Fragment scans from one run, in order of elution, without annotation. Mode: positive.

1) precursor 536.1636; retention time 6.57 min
masses = [299.061, 281.050, 149.044, 415.035, 344.975, 359.028, 221.084, 167.055, 223.063, 341.017, 239.094, 326.964, 225.042, 184.073, 147.065, 503.105, 104.107]
heights = [100, 75, 57, 45, 23, 14, 12, 12, 10, 9, 6, 5, 4, 4, 4, 2, 2]

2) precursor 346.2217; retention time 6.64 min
masses = [301.072, 112.983, 329.128, 328.203, 283.097, 286.317, 165.161, 311.235, 314.306, 287.158, 303.996, 216.220, 265.197, 275.251, 285.245, 301.958, 173.102]
heights = [100, 68, 19, 17, 14, 7, 4, 3, 3, 3, 3, 3, 3, 3, 2, 2, 2]

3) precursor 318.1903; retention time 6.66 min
masses = [301.158, 300.118, 255.245, 113.115, 273.153, 258.134, 283.188, 259.797, 272.263, 115.120, 169.218, 261.179, 243.250, 137.087, 97.050, 288.208, 215.213, 276.120, 223.190, 156.853]
heights = [100, 30, 15, 15, 14, 7, 5, 5, 4, 3, 3, 3, 3, 2, 2, 2, 2, 2, 2, 2]

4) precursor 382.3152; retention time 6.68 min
masses = [103.101, 175.108, 364.372, 337.304, 365.300, 322.120, 347.322, 319.346, 338.183, 323.140, 325.143, 350.357, 99.930, 301.295, 336.349, 339.214, 329.349, 140.104, 261.114, 264.128, 326.270, 312.363, 220.243, 157.106, 203.186, 295.100, 373.886, 354.986, 304.280, 294.286, 273.106, 284.258, 210.151, 349.378, 112.097, 123.085]
heights = [100, 62, 55, 46, 26, 21, 16, 10, 10, 7, 7, 6, 6, 5, 5, 5, 5, 4, 4, 4, 4, 4, 4, 3, 3, 3, 3, 3, 3, 3, 3, 3, 3, 3, 3, 3]

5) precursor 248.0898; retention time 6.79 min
masses = [205.020, 230.118, 231.122, 162.911, 178.183, 144.168, 203.965, 141.157, 188.071, 207.060, 162.066, 220.279, 171.111, 202.097, 152.928, 127.024]
heights = [100, 18, 15, 10, 8, 7, 6, 5, 4, 4, 3, 3, 2, 2, 2, 2]

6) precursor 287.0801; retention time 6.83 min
masses = [177.027, 269.112, 270.206, 205.046, 227.085, 245.212, 255.214, 259.095, 251.264, 231.087, 242.273, 209.123, 157.094, 153.041, 110.982, 177.952, 229.816, 187.108, 221.171, 175.042, 171.111, 174.105, 243.123, 225.099, 195.059]
heights = [100, 48, 21, 10, 10, 8, 6, 5, 5, 5, 4, 3, 3, 3, 3, 3, 3, 3, 3, 3, 2, 2, 2, 2, 2]

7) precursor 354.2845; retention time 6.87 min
masses = [103.028, 175.033, 337.218, 336.324, 309.211, 319.317, 175.813]
heights = [100, 66, 38, 12, 8, 3, 2]

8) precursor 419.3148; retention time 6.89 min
masses = [275.116, 127.009, 293.112, 401.009, 149.030, 402.074, 356.179, 265.246, 361.055, 374.251, 383.111, 338.087, 155.032, 327.176, 279.081, 256.028, 375.120, 337.184, 357.045, 387.247, 343.996, 359.876, 297.979, 179.212, 169.056, 359.044, 134.967, 280.176, 289.071, 291.179, 283.931, 363.223, 383.979, 335.053]
heights = [100, 74, 51, 33, 19, 19, 11, 10, 9, 9, 7, 6, 4, 4, 4, 4, 4, 4, 3, 3, 3, 3, 3, 3, 3, 3, 3, 3, 3, 2, 2, 2, 2, 2]

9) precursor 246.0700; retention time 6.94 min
masses = [203.032, 246.074, 201.016, 186.053, 158.022, 159.006]
heights = [100, 31, 17, 13, 10, 2]

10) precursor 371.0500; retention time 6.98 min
masses = [259.071, 329.018, 355.052, 240.981, 129.002, 353.224, 146.959, 268.279, 326.300, 269.084, 194.985, 311.149, 354.063, 111.043, 325.270, 294.983, 339.101, 315.141, 328.104, 308.300, 283.020, 335.155, 227.141, 281.053]
heights = [100, 45, 35, 29, 28, 22, 21, 13, 11, 10, 10, 7, 6, 5, 5, 4, 4, 3, 3, 3, 3, 2, 2, 2]

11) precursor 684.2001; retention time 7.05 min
masses = [359.027, 341.016, 355.069, 221.083, 225.042, 429.086, 149.044, 285.009, 239.094, 299.061, 281.051, 400.984, 223.062, 418.994, 167.054, 475.003, 324.989, 206.123, 128.019, 440.656, 175.878, 453.166, 270.814, 293.147, 471.323, 336.732, 150.900]
heights = [100, 62, 56, 36, 34, 34, 29, 26, 17, 16, 12, 12, 7, 7, 5, 4, 3, 3, 2, 2, 2, 2, 2, 2, 2, 2, 2]

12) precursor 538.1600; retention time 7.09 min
masses = [149.044, 301.058, 299.061, 283.048, 281.051, 346.973, 300.062, 151.041, 344.976, 282.051, 167.055, 417.034, 150.043, 361.023, 221.083, 184.073, 433.150, 331.130, 343.012, 345.977, 328.963, 419.847, 223.068, 225.044, 377.089, 327.962, 304.904, 239.096, 360.837, 227.040, 121.151, 465.170, 249.842, 98.947, 341.016, 171.888]
heights = [100, 92, 79, 66, 61, 42, 35, 27, 23, 23, 21, 18, 16, 15, 15, 12, 10, 10, 9, 9, 9, 8, 8, 8, 7, 6, 5, 5, 5, 4, 4, 4, 4, 3, 3, 3]

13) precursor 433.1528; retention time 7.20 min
masses = [377.098, 321.013, 279.124, 335.177, 322.929, 244.975, 215.118, 388.282, 415.329, 223.044, 378.173, 271.297, 387.214, 159.039, 416.352, 318.939, 275.174, 289.248, 280.153, 210.947]
heights = [100, 49, 29, 23, 13, 11, 11, 9, 9, 7, 5, 4, 4, 4, 3, 2, 2, 2, 2, 2]

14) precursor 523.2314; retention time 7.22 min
masses = [465.260, 505.272, 504.300, 449.344, 460.294, 463.468, 506.333, 437.960, 459.267, 491.334, 447.389, 478.387, 282.086, 507.268, 392.192, 514.811, 479.260, 475.014, 296.223, 307.336, 462.797, 379.245, 445.874, 401.957, 337.816, 351.208, 195.085, 355.116, 328.214, 393.391, 375.224, 389.405, 115.049, 285.275, 178.035, 229.088]
heights = [100, 91, 55, 30, 28, 22, 20, 19, 18, 18, 17, 12, 11, 11, 9, 9, 9, 9, 8, 7, 7, 7, 6, 6, 6, 6, 6, 6, 6, 6, 5, 5, 5, 5, 5, 5]

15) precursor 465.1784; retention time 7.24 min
masses = [433.177, 387.207, 409.109, 447.325, 331.108, 448.127, 377.151, 434.166, 255.186, 446.354]
heights = [100, 63, 32, 5, 4, 4, 3, 3, 2, 2]

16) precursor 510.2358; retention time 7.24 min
masses = [331.129, 433.152, 387.192, 377.090, 465.178, 369.181, 409.116, 321.028, 117.010, 181.025, 184.073, 447.168, 313.119, 175.015, 231.077, 275.067, 147.020, 283.108, 347.080, 179.046]
heights = [100, 88, 51, 42, 16, 13, 12, 8, 6, 5, 5, 4, 4, 4, 3, 3, 3, 2, 2, 2]

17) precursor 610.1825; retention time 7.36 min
masses = [355.069, 285.009, 221.083, 299.061, 149.044, 281.050, 239.094, 400.984, 415.035, 425.325, 418.994, 344.975, 266.998, 167.055, 225.042]
heights = [100, 30, 24, 20, 16, 14, 14, 11, 10, 9, 7, 5, 4, 4, 3]

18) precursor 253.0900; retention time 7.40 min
masses = [235.110, 210.928, 217.135, 194.999, 193.034, 175.182, 207.145, 225.112, 197.081, 135.041, 177.134, 179.113, 236.055, 189.148, 151.049, 141.063, 168.985, 221.083, 191.090, 212.003, 208.973, 133.115, 167.028, 111.105, 109.111, 97.124, 165.160, 182.195]
heights = [100, 29, 26, 21, 13, 11, 8, 8, 8, 7, 6, 6, 6, 5, 5, 5, 4, 4, 3, 3, 3, 3, 3, 3, 3, 2, 2, 2]

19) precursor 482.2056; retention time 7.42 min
masses = [465.206, 464.278, 437.341, 419.218, 422.242, 383.212, 352.249, 446.135, 439.351, 405.656, 342.131, 423.045, 396.922, 447.174, 123.142, 440.898, 361.442, 379.306, 473.497, 363.180, 309.282, 470.724, 408.393, 365.358, 257.901, 344.717, 403.278, 426.209, 141.070, 410.203, 436.107, 234.205, 388.077, 232.177, 252.198, 186.136]
heights = [100, 84, 56, 17, 15, 11, 10, 10, 10, 9, 9, 8, 8, 7, 6, 6, 5, 5, 5, 5, 5, 5, 5, 5, 4, 4, 4, 4, 4, 4, 4, 4, 4, 4, 4, 3]

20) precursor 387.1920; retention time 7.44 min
masses = [332.133, 331.129, 175.015, 276.070, 176.018, 232.081, 275.067, 231.077]
heights = [100, 26, 12, 7, 6, 4, 4, 4]

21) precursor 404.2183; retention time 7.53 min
masses = [341.153, 386.344, 359.182, 387.253, 369.159, 325.220, 307.113, 372.179, 241.123, 284.185, 330.105, 316.271, 385.329, 344.170, 319.242, 97.068, 283.295, 191.037, 345.836, 320.099, 185.058, 202.161, 207.050, 281.162, 291.108, 126.966, 299.068, 169.049, 305.264, 246.006, 313.322, 360.015, 253.094, 100.997, 395.374, 323.220]
heights = [100, 57, 49, 32, 16, 16, 15, 12, 10, 10, 10, 9, 9, 9, 8, 8, 8, 8, 8, 7, 7, 7, 7, 6, 6, 6, 6, 6, 5, 5, 5, 5, 5, 5, 5, 5]

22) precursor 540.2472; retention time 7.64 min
masses = [495.189, 439.127, 369.182, 313.119, 181.025, 283.108, 195.041, 179.046, 383.065, 209.056]
heights = [100, 56, 33, 13, 4, 4, 3, 3, 2, 2]

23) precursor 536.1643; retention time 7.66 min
masses = [299.061, 281.050, 149.044, 415.035, 344.975, 359.027, 167.055, 221.083, 184.073, 223.063, 341.017, 326.965, 239.094, 225.042, 147.065, 503.106, 355.068]
heights = [100, 76, 53, 44, 21, 17, 12, 12, 10, 9, 9, 6, 5, 5, 3, 2, 2]

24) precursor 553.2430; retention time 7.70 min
masses = [495.233, 535.608, 461.301, 536.389, 493.109, 465.329, 455.434, 508.283, 521.699, 497.048, 534.894, 221.126, 517.360, 507.288, 446.155, 480.495, 547.414, 541.529, 371.207, 247.052, 387.293, 432.120, 466.250, 544.364, 205.102, 504.612, 520.260, 479.437, 339.376, 518.395, 472.341, 269.228, 454.440, 251.125, 478.195, 537.434]
heights = [100, 35, 17, 14, 13, 12, 11, 8, 8, 7, 7, 6, 6, 6, 6, 5, 5, 5, 4, 4, 4, 4, 4, 4, 4, 4, 4, 3, 3, 3, 3, 3, 3, 3, 3, 3]

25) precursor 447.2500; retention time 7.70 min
masses = [391.106, 335.043, 273.220, 259.012, 353.186]
heights = [100, 11, 5, 4, 2]

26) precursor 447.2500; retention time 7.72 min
masses = [391.084, 289.156, 431.082, 141.026, 307.209, 273.178, 429.286, 391.989, 430.380]
heights = [100, 15, 11, 9, 7, 7, 5, 2, 2]

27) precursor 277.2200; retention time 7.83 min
masses = [259.138, 179.192, 203.062, 241.204, 165.160, 207.030, 134.999, 149.154, 221.082, 163.045, 231.127, 161.118, 121.069, 235.190, 259.979, 193.120, 175.106, 181.165, 177.131, 167.082, 205.092, 185.081, 137.037, 157.107, 249.156, 204.012, 233.061, 206.049, 131.104, 199.163, 245.114, 145.052, 133.139, 99.077, 217.087, 229.258]
heights = [100, 57, 44, 32, 29, 29, 27, 26, 24, 22, 15, 14, 13, 12, 11, 11, 10, 10, 10, 10, 10, 9, 9, 9, 8, 6, 5, 5, 5, 5, 4, 4, 4, 4, 4, 4]

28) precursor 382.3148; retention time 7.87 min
masses = [103.013, 175.039, 364.248, 337.150, 365.252, 322.197, 347.353, 301.255, 308.206, 329.173, 339.299, 338.311, 319.196, 153.015, 261.257, 305.339, 286.354, 350.192, 306.216, 373.948, 203.194, 325.210, 263.168, 346.286, 294.080, 257.146, 131.048]
heights = [100, 48, 46, 27, 17, 11, 7, 6, 5, 5, 5, 4, 4, 3, 3, 3, 3, 3, 3, 3, 2, 2, 2, 2, 2, 2, 2]

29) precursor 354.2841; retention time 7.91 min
masses = [103.063, 175.054, 337.231, 336.284, 309.214, 319.306, 174.044]
heights = [100, 78, 36, 11, 7, 2, 2]

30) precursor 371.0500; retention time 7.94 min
masses = [259.117, 328.988, 354.975, 241.082, 353.074, 128.988, 146.972, 194.962, 295.120, 325.197, 311.156, 268.288, 326.249, 313.024, 329.981, 111.064, 101.038, 268.968, 255.188, 335.339, 160.934, 267.267]
heights = [100, 75, 40, 33, 30, 28, 27, 14, 13, 12, 10, 6, 6, 5, 4, 4, 3, 3, 3, 3, 2, 2]

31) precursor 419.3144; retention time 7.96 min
masses = [245.093, 149.023, 189.030, 301.155, 341.176, 115.961, 326.702, 112.089, 394.177, 265.251, 323.156, 260.899, 371.831]
heights = [100, 33, 26, 10, 7, 5, 4, 3, 3, 3, 3, 3, 3]

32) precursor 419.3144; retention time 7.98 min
masses = [275.148, 127.055, 301.171, 293.111, 401.422, 363.216, 245.025, 148.985, 265.282, 359.151, 374.233, 402.298, 356.269, 383.269, 361.353, 371.014, 301.810, 313.143, 400.774, 374.926, 298.013, 331.173, 209.204, 276.004, 279.175, 307.285, 263.309, 289.202, 254.983, 373.192, 113.040, 343.231, 345.130, 377.089, 183.133, 387.429]
heights = [100, 74, 63, 56, 24, 20, 18, 17, 14, 11, 11, 10, 7, 6, 5, 5, 5, 4, 4, 4, 3, 3, 3, 3, 3, 3, 3, 3, 3, 3, 3, 3, 2, 2, 2, 2]

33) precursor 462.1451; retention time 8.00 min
masses = [445.089, 406.097, 444.161, 417.276, 387.152, 399.228, 405.225, 381.197, 407.070, 341.033, 445.862]
heights = [100, 20, 13, 11, 9, 9, 8, 4, 4, 3, 2]

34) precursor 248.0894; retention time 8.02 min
masses = [205.002, 204.132, 231.246, 191.987, 206.772, 203.024, 125.072, 188.085, 180.024, 136.014, 152.089, 171.169, 147.009, 205.960, 105.042, 109.022, 159.113]
heights = [100, 29, 19, 13, 10, 7, 5, 4, 3, 3, 3, 3, 2, 2, 2, 2, 2]

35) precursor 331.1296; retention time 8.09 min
masses = [275.003, 174.940, 230.999, 253.018, 313.062, 226.994, 271.234, 83.061, 255.006, 180.979, 268.191, 314.093, 275.788, 101.043, 270.236]
heights = [100, 63, 37, 22, 16, 10, 9, 7, 7, 4, 3, 3, 3, 3, 3]

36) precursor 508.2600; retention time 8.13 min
masses = [463.163, 122.016, 421.231, 490.289, 491.295, 407.101, 489.527, 444.693, 464.306, 432.124, 462.308, 453.256, 448.253, 445.457, 476.306, 410.339, 427.232, 122.997, 449.691, 307.340, 408.192]
heights = [100, 40, 33, 17, 8, 7, 6, 5, 4, 4, 4, 4, 4, 3, 3, 3, 3, 3, 2, 2, 2]

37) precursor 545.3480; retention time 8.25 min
masses = [527.135, 528.319, 500.390, 482.347, 499.477, 485.205, 539.461, 464.455, 487.360, 446.548, 501.374, 541.334, 469.469, 424.098, 502.580, 517.383, 397.294, 295.330, 415.236, 297.063, 447.263, 439.239, 346.029, 223.225, 509.794, 360.210, 435.439, 324.279, 510.430, 445.411, 369.212, 455.332, 283.190, 349.368, 427.418, 443.791]
heights = [100, 57, 43, 42, 24, 21, 18, 17, 15, 14, 13, 11, 11, 11, 11, 11, 10, 9, 9, 9, 8, 8, 8, 7, 7, 7, 7, 7, 7, 7, 7, 6, 6, 6, 6, 6]

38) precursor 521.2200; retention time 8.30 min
masses = [503.518, 447.315, 303.251, 448.453, 502.813, 465.222, 476.317, 461.118, 504.368, 463.458, 512.787, 485.095, 400.115, 440.319, 239.188, 423.440, 466.979, 486.307, 505.173, 459.114, 458.312, 333.211, 450.756, 466.288, 475.356, 439.176, 445.201, 394.325, 283.154, 488.912, 474.206, 430.222, 381.321, 391.290, 123.142, 462.692]
heights = [100, 66, 46, 40, 38, 31, 25, 18, 16, 14, 13, 13, 12, 12, 12, 11, 11, 11, 10, 10, 10, 9, 8, 8, 8, 7, 7, 7, 7, 7, 7, 6, 6, 6, 6, 6]

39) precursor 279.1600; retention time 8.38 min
masses = [204.998, 261.123, 148.913, 243.131, 209.160, 137.124, 251.120, 223.082, 167.024, 123.105, 95.062, 181.165, 165.206, 195.046, 177.158, 151.082, 179.115, 163.120, 109.096, 237.154, 187.093, 233.217, 262.076, 219.199, 153.078, 161.082, 81.107, 191.155]
heights = [100, 41, 19, 18, 11, 9, 8, 8, 7, 6, 6, 5, 5, 5, 5, 4, 4, 4, 3, 3, 3, 3, 3, 3, 2, 2, 2, 2]

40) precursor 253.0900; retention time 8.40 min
masses = [235.144, 211.059, 217.189, 194.899, 207.213, 193.086, 197.137, 183.024, 175.105, 211.991, 236.063, 137.068, 123.095, 97.055, 111.135, 225.195, 177.019, 168.958, 217.954, 157.203, 165.181, 179.110, 181.066, 171.077, 149.154, 209.174, 182.162, 205.058, 125.072, 100.112, 153.137]
heights = [100, 36, 27, 25, 16, 15, 10, 10, 9, 7, 6, 6, 6, 6, 6, 6, 6, 5, 5, 4, 4, 4, 3, 3, 3, 3, 3, 2, 2, 2, 2]

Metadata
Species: Mus musculus
Mass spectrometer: LTQ Orbitrap Velos
Study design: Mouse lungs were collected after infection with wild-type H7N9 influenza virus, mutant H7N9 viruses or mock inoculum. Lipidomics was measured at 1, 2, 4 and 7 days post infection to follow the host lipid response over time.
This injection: method: lipidomics LC-MS/MS positive mode, LTQ Orbitrap Velos; time: 2 days; material: lung
Study: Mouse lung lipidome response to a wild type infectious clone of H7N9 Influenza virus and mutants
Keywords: omics, lipidomics, H7N9
